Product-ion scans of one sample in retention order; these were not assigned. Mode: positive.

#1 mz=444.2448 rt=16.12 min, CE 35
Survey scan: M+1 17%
```
{426.2523, 100}
{203.0781, 59}
{427.2254, 56}
{242.0284, 40}
{214.1118, 11}
{435.4047, 5}
```

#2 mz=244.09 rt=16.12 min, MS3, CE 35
```
{227.1521, 100}
{146.9802, 99}
{226.0285, 12}
{129.9958, 12}
```

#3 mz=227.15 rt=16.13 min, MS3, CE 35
```
{69.9401, 100}
{115.9044, 24}
{199.0462, 21}
```

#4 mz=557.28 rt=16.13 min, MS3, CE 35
```
{331.1268, 100}
{540.3752, 16}
{539.5013, 16}
{285.1311, 12}
{444.2415, 9}
{227.0823, 5}
{314.3365, 4}
{244.2731, 4}
```

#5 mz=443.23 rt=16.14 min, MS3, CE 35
```
{217.0818, 100}
{342.2923, 33}
{425.2299, 29}
{330.1493, 27}
{227.1139, 21}
{199.1107, 13}
{415.1526, 8}
{129.9243, 5}
```

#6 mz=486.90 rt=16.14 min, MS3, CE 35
```
{468.6726, 100}
{458.1025, 57}
{441.2148, 29}
{324.9468, 24}
{258.1933, 22}
{450.5344, 21}
{401.1905, 20}
{373.2727, 14}
```

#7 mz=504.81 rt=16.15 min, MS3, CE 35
```
{486.3317, 100}
{487.4481, 64}
{279.1605, 54}
{323.1963, 32}
{408.3345, 31}
{417.1707, 29}
{458.2746, 28}
{428.2265, 27}
{496.0174, 14}
{243.1468, 13}
{339.2821, 12}
{390.1491, 11}
{438.0851, 10}
{391.5737, 9}
{357.0732, 9}
{305.2586, 7}
{440.6057, 7}
{353.1474, 6}
{468.7510, 5}
{373.2108, 5}
```

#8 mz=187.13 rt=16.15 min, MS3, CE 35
```
{69.9090, 100}
{140.8992, 4}
```

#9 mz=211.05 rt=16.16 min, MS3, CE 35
```
{183.1046, 100}
{125.8129, 6}
{70.0806, 5}
{167.2341, 4}
```

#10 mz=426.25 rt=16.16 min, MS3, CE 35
```
{224.0628, 100}
{196.1531, 36}
{409.2656, 7}
{408.4972, 5}
```

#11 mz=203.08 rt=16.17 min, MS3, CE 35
```
{69.9600, 100}
{185.0689, 96}
```

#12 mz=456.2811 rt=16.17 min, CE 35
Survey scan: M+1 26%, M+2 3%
```
{244.1170, 100}
```

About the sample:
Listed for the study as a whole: food metagenome, blank sample
Acquired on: LTQ-FT (Thermo Fisher Scientific)
Run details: food: Natto; organism: food metagenome
Data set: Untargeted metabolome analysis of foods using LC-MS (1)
